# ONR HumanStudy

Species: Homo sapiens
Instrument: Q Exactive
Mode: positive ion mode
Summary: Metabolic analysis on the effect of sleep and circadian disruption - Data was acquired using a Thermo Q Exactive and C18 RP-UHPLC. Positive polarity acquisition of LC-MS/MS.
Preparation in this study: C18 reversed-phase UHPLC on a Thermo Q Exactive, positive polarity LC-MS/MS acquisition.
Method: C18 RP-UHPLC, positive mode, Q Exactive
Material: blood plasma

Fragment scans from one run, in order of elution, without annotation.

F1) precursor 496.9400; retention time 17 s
[80.9479,19]
[82.9449,7]
[96.9217,8]
[98.9189,4]
[112.8957,17]
[114.8930,7]
[135.0028,14]
[150.9768,5]
[164.9304,2]
[191.0403,6]
[198.8620,3]
[199.9907,5]
[203.0529,2]
[207.0143,6]
[323.0197,4]
[381.0226,15]
[403.0073,100]
[404.0098,8]
[460.9662,20]
[461.9698,2]
[462.9640,5]

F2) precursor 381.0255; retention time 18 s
[62.9820,12]
[80.9479,22]
[82.9448,14]
[96.9217,5]
[112.8956,5]
[114.8933,2]
[132.0030,4]
[135.0027,8]
[138.9062,2]
[150.9768,4]
[162.0498,9]
[164.9299,12]
[171.9957,4]
[191.0402,6]
[196.8641,2]
[198.8623,2]
[199.9906,58]
[200.9942,3]
[203.0525,75]
[204.0237,2]
[206.8938,2]
[207.0143,8]
[226.0060,3]
[228.0218,2]
[255.0322,19]
[256.0352,2]
[269.0478,6]
[295.0247,3]
[309.0401,4]
[323.0194,17]
[324.0219,2]
[324.1024,2]
[335.0192,3]
[337.0346,12]
[353.0303,6]
[381.0251,100]

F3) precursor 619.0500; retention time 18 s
[80.9487,4]
[96.9217,12]
[98.9199,4]
[112.8956,24]
[114.8928,10]
[135.0031,6]
[150.9786,4]
[164.9322,5]
[191.0429,5]
[207.0173,5]
[234.9844,4]
[315.0783,17]
[337.0673,5]
[359.0494,4]
[375.0201,4]
[381.0215,12]
[402.9582,5]
[403.0072,100]
[404.0107,8]
[438.9888,5]

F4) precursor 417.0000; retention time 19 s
[62.9820,4]
[199.9906,26]
[226.0445,3]
[255.0321,9]
[269.0475,5]
[323.0194,6]
[337.0349,6]
[353.0304,3]
[359.0433,8]
[381.0253,100]
[382.0282,11]

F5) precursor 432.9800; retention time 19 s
[80.9479,2]
[96.9215,3]
[135.0028,8]
[194.0222,3]
[215.9648,2]
[269.0480,3]
[315.0805,2]
[337.0608,16]
[359.0430,6]
[375.0180,3]
[396.9988,100]
[398.0018,12]
[398.9980,6]

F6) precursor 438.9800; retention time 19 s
[62.9820,5]
[80.9479,4]
[96.9218,4]
[132.0654,3]
[135.0029,9]
[150.9770,4]
[154.9690,28]
[160.0603,10]
[162.0504,4]
[191.0405,3]
[199.9908,5]
[234.9810,5]
[255.0355,2]
[258.9794,10]
[293.0966,5]
[381.0244,13]
[402.9341,3]
[402.9584,4]
[403.0073,100]
[404.0112,12]

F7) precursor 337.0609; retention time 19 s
[62.9820,3]
[70.0653,1]
[72.0810,2]
[103.9844,2]
[132.0032,14]
[134.0188,1]
[138.0526,6]
[146.0188,5]
[160.0341,3]
[164.0291,3]
[174.0143,1]
[175.0453,7]
[176.0656,2]
[178.0085,5]
[182.0421,2]
[189.0610,2]
[190.0085,1]
[203.0400,1]
[203.0766,13]
[204.0242,27]
[204.0787,1]
[205.0274,2]
[217.0556,5]
[221.0524,2]
[221.0871,5]
[226.0449,1]
[233.0505,5]
[234.0537,1]
[235.0661,2]
[247.0661,6]
[261.0448,3]
[265.0640,1]
[279.0554,16]
[280.0587,2]
[293.0718,1]
[337.0609,100]

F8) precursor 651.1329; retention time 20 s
[182.0422,3]
[199.9905,2]
[269.0475,7]
[287.0578,3]
[315.0788,100]
[316.0822,13]
[359.0432,49]
[360.0464,7]

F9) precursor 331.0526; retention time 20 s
[56.9652,5]
[80.9485,1]
[82.9456,1]
[109.9920,1]
[125.1087,2]
[135.0042,1]
[142.0186,1]
[144.0338,1]
[146.0135,1]
[150.9782,1]
[164.0255,2]
[164.9308,3]
[170.9443,1]
[172.0299,1]
[181.0672,2]
[183.0461,1]
[199.0752,4]
[200.0249,1]
[201.0579,1]
[211.0708,1]
[213.0562,1]
[217.0872,1]
[225.0543,10]
[228.9491,1]
[231.0665,1]
[243.0649,11]
[244.0710,1]
[245.0460,1]
[251.0384,1]
[261.0751,3]
[269.0438,5]
[287.0542,16]
[288.0617,2]
[305.0645,6]
[306.0734,1]
[331.0527,100]

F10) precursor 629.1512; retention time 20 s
[203.0766,3]
[204.0242,7]
[247.0661,2]
[279.0555,4]
[315.0787,14]
[316.0824,2]
[337.0610,100]
[338.0642,12]

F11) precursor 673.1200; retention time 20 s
[132.0032,2]
[138.0531,2]
[199.9905,10]
[203.0764,4]
[204.0242,9]
[247.0659,3]
[255.0306,2]
[279.0554,5]
[315.0786,64]
[316.0820,8]
[337.0611,100]
[338.0642,13]
[353.0341,2]
[359.0424,4]
[381.0252,52]
[382.0277,6]
[673.1145,4]

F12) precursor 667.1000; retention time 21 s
[315.0787,47]
[316.0819,7]
[331.0531,16]
[353.0349,3]
[375.0149,100]
[376.0186,12]
[377.0161,5]

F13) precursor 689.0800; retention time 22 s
[176.0667,2]
[182.0441,2]
[257.0751,3]
[315.0443,5]
[315.0785,100]
[316.0883,12]
[316.1396,4]
[331.0586,5]
[337.0598,10]
[352.9942,4]
[353.0352,97]
[354.0381,13]
[355.0420,6]
[396.9973,45]
[398.0080,5]

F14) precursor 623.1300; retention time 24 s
[199.0784,5]
[225.0545,12]
[243.0644,16]
[261.0792,4]
[269.0433,11]
[287.0540,34]
[288.0610,4]
[305.0639,13]
[315.0841,4]
[331.0442,100]
[332.0470,10]
[349.0622,5]

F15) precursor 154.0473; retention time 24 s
[56.9652,2]
[67.0543,3]
[72.9374,2]
[74.0966,2]
[79.0543,2]
[83.0492,7]
[83.0604,2]
[92.0494,2]
[95.0604,6]
[108.0442,3]
[110.0712,100]
[113.9636,6]
[121.0398,3]
[130.0170,3]
[131.0108,4]
[131.9738,3]
[136.0484,4]
[154.0490,37]

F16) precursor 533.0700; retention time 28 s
[56.9655,3]
[120.0820,3]
[158.9598,2]
[166.0880,2]
[178.0538,14]
[180.9066,3]
[196.0675,2]
[196.9770,5]
[204.0354,3]
[207.9930,3]
[210.0502,18]
[212.9728,3]
[222.0437,58]
[222.9571,9]
[223.0490,3]
[236.0235,2]
[236.9717,3]
[238.0014,3]
[239.0129,14]
[240.0538,32]
[251.9842,10]
[264.9873,44]
[265.9946,3]
[277.0613,2]
[280.0155,9]
[281.9927,3]
[283.0001,4]
[324.0007,100]
[325.0049,15]
[353.0299,4]
[367.9924,26]
[368.9987,14]
[369.1114,76]
[370.0033,2]
[370.1165,6]
[387.1269,6]

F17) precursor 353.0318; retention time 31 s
[57.0614,1]
[96.9581,11]
[123.9829,3]
[134.9989,4]
[136.0494,4]
[160.0616,3]
[165.9806,3]
[167.9960,2]
[183.9915,3]
[186.0065,4]
[197.0782,2]
[215.0884,3]
[220.0006,3]
[242.1026,8]
[251.0119,8]
[257.2047,2]
[265.0500,8]
[267.0488,4]
[295.0332,2]
[309.0417,7]
[310.0449,2]
[311.0390,3]
[337.0187,2]
[341.7780,2]
[353.0312,100]

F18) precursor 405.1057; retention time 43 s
[120.9171,6]
[188.0709,64]
[203.0852,8]
[261.0582,37]
[265.9964,7]
[302.0226,13]
[405.1070,100]

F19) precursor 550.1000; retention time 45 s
[112.0995,7]
[146.0601,19]
[159.0936,4]
[188.0473,3]
[188.0706,100]
[189.0739,13]
[205.0971,34]
[206.1007,5]
[249.0636,2]
[302.0181,8]
[346.0089,8]
[347.0165,4]

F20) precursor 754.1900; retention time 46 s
[112.1001,4]
[117.1557,2]
[146.0616,11]
[177.0763,2]
[188.0706,100]
[189.0763,13]
[205.0972,73]
[206.1028,8]
[243.7885,2]
[249.0658,3]
[302.0233,11]
[346.0091,21]
[347.0178,3]
[351.1721,3]

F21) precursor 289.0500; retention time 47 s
[56.9657,5]
[84.9603,5]
[85.0286,3]
[174.0251,4]
[192.0334,11]
[215.0524,8]
[217.0646,18]
[222.0454,2]
[233.0622,4]
[235.0751,9]
[243.0467,5]
[261.0277,5]
[261.0539,100]
[262.0573,17]
[279.0359,2]
[279.0642,37]
[280.0720,5]

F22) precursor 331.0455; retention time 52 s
[56.9655,11]
[57.0706,14]
[95.0867,6]
[96.0244,5]
[141.0121,68]
[169.0063,100]
[199.0781,21]
[201.0327,54]
[225.0542,52]
[243.0646,65]
[269.0470,29]
[285.7948,6]
[287.0544,85]
[305.0700,29]
[308.9047,13]
[313.2754,7]

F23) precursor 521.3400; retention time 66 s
[102.0912,90]
[103.0954,3]
[123.1178,6]
[128.1083,7]
[184.0758,11]
[184.1721,6]
[302.1955,11]
[485.3580,100]
[486.3621,29]

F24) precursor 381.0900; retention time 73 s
[59.9676,4]
[83.9250,5]
[103.0756,5]
[175.0360,9]
[251.0923,100]
[252.0987,12]
[269.1074,62]
[339.0722,67]
[340.0811,10]

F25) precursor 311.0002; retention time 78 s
[56.9656,3]
[57.0705,3]
[58.0574,3]
[69.0708,3]
[108.1259,3]
[110.0722,3]
[114.9620,3]
[156.0127,4]
[156.0779,4]
[178.0198,21]
[180.0331,29]
[196.0278,26]
[198.0436,22]
[206.0152,20]
[221.1677,19]
[224.0227,98]
[225.0295,5]
[242.0339,29]
[248.1797,5]
[266.1893,19]
[287.9836,100]
[288.9908,6]
[289.9850,4]
[305.9942,30]

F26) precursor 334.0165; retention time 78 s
[55.9312,2]
[56.9657,3]
[86.0968,2]
[141.9552,2]
[143.9998,2]
[178.0173,21]
[180.0354,16]
[196.0311,17]
[197.0352,3]
[198.0441,18]
[206.0123,18]
[210.0934,4]
[224.0027,6]
[224.0228,97]
[225.0281,4]
[232.0103,5]
[238.0896,3]
[242.0372,14]
[252.1053,4]
[255.1164,5]
[269.9767,10]
[287.9840,100]
[288.9911,12]
[289.9837,3]
[305.9945,38]
[309.3341,3]
[315.1367,3]
[317.1523,3]

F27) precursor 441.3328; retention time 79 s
[102.0912,100]
[112.8840,8]
[120.9869,7]
[123.1178,14]
[140.1447,14]
[275.7519,8]
[282.8586,6]
[364.8002,7]
[441.3317,47]

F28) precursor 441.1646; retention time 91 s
[102.0925,2]
[217.0768,3]
[247.0870,3]
[321.1267,11]
[395.1583,100]
[396.1627,19]

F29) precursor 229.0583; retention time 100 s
[56.9657,2]
[57.0705,2]
[71.0500,2]
[84.9604,4]
[99.0810,2]
[116.0349,4]
[116.9672,3]
[125.0718,3]
[128.9519,4]
[146.9632,2]
[153.1035,3]
[163.9416,7]
[181.0971,100]
[181.9526,3]
[182.1031,11]
[184.0390,9]
[186.0689,2]
[189.0449,4]
[203.0448,3]
[210.0582,2]
[211.1262,27]
[212.1307,9]
[229.0581,83]

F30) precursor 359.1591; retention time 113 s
[62.0607,2]
[102.0913,12]
[123.1174,4]
[146.1195,10]
[159.0670,5]
[222.0941,6]
[225.1055,5]
[250.0892,2]
[254.1219,5]
[264.1055,8]
[266.1169,15]
[267.1127,18]
[268.0966,2]
[268.1212,2]
[282.0821,5]
[282.1115,100]
[283.1153,22]
[285.1227,24]
[286.1318,5]
[296.0977,2]
[296.1328,10]
[310.1049,8]
[324.1272,4]
[342.1005,4]
[359.1593,19]

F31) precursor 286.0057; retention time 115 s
[56.9655,3]
[163.0077,6]
[181.0172,41]
[182.0222,4]
[183.0356,8]
[184.0059,5]
[199.0278,100]
[200.0330,3]
[201.0453,5]
[217.0377,11]
[244.9830,11]
[262.9639,3]
[262.9890,75]
[263.9978,7]
[280.9993,60]
[282.0064,3]
[286.0067,2]

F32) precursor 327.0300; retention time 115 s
[163.0085,7]
[181.0173,41]
[182.0222,3]
[183.0343,3]
[184.0060,5]
[199.0279,92]
[200.0340,8]
[201.0459,5]
[206.0135,4]
[217.0386,12]
[224.0242,5]
[244.9824,17]
[262.9625,5]
[262.9890,100]
[263.9084,5]
[263.9914,10]
[264.9903,2]
[280.9994,89]
[282.0037,8]
[282.9990,4]
[286.0048,18]
[299.0158,5]
[304.0156,14]
[305.0197,2]

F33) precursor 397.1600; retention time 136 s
[113.0219,1]
[361.1830,4]
[362.1920,1]
[397.1599,100]

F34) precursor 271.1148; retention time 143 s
[81.0700,1]
[84.0814,1]
[85.0290,1]
[95.0860,1]
[102.0923,1]
[123.1167,1]
[143.0959,1]
[184.0763,1]
[202.1075,1]
[271.1146,100]

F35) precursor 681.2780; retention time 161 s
[152.0726,27]
[152.8088,5]
[159.9482,5]
[184.0747,16]
[185.2359,5]
[224.1094,10]
[266.1200,19]
[267.1183,27]
[284.1307,11]
[285.1222,80]
[286.1302,9]
[338.7601,5]
[348.1276,7]
[411.1602,8]
[429.1656,100]
[430.1768,29]

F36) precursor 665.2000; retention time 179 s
[184.0735,4]
[323.0993,9]
[324.1078,2]
[333.0620,100]
[334.0643,14]
[335.0648,3]
[355.0441,11]
[355.1263,8]
[356.0531,3]

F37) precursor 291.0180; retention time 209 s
[55.9348,16]
[88.0400,3]
[105.0705,2]
[114.0559,3]
[121.0298,3]
[123.1176,3]
[132.0655,42]
[133.0649,100]
[134.0698,11]
[160.0604,73]
[167.9890,3]
[183.0113,11]
[194.0027,11]
[196.0214,5]
[201.0246,2]
[206.0296,2]
[209.9974,14]
[223.9807,6]
[224.0163,10]
[224.0409,9]
[225.0463,8]
[226.0500,4]
[228.0115,12]
[237.9954,2]
[243.0559,3]
[254.2315,5]
[267.0698,2]
[268.0023,31]
[269.0086,5]
[286.0128,16]

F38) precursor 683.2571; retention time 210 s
[101.0244,7]
[136.0772,7]
[148.0777,28]
[162.0572,8]
[162.0933,24]
[172.0777,26]
[174.0932,7]
[184.0751,9]
[187.0886,11]
[188.0708,43]
[190.0863,100]
[191.0923,7]
[199.0897,23]
[205.1003,27]
[207.1154,9]
[215.0845,10]
[216.1042,9]
[229.0987,12]
[231.1165,26]
[233.0932,10]
[253.1003,6]
[269.0961,8]
[271.1116,39]
[297.1275,7]
[299.1074,28]
[313.1222,7]
[315.1014,68]
[315.1345,21]
[316.1059,10]
[317.1135,43]
[333.1441,67]
[443.1514,11]
[461.1567,43]
[511.2064,23]
[512.2084,7]
[529.2178,9]

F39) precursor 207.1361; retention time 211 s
[84.9597,100]
[87.0450,2]
[102.9702,23]
[115.9653,2]
[120.9808,9]
[125.9863,17]
[143.9969,48]
[162.0072,5]
[184.9721,3]
[203.9384,3]
[207.1362,6]

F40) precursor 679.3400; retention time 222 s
[103.9557,3]
[106.0993,3]
[124.0770,4]
[125.8871,3]
[134.8257,4]
[166.0882,11]
[178.0867,3]
[184.0742,24]
[192.1019,100]
[193.1080,12]
[204.1046,12]
[218.0820,4]
[220.0999,15]
[248.0936,6]
[264.0901,14]
[265.2878,4]
[301.1587,13]
[317.1906,17]
[343.1709,13]
[370.0997,3]
[389.1751,13]
[403.3310,3]
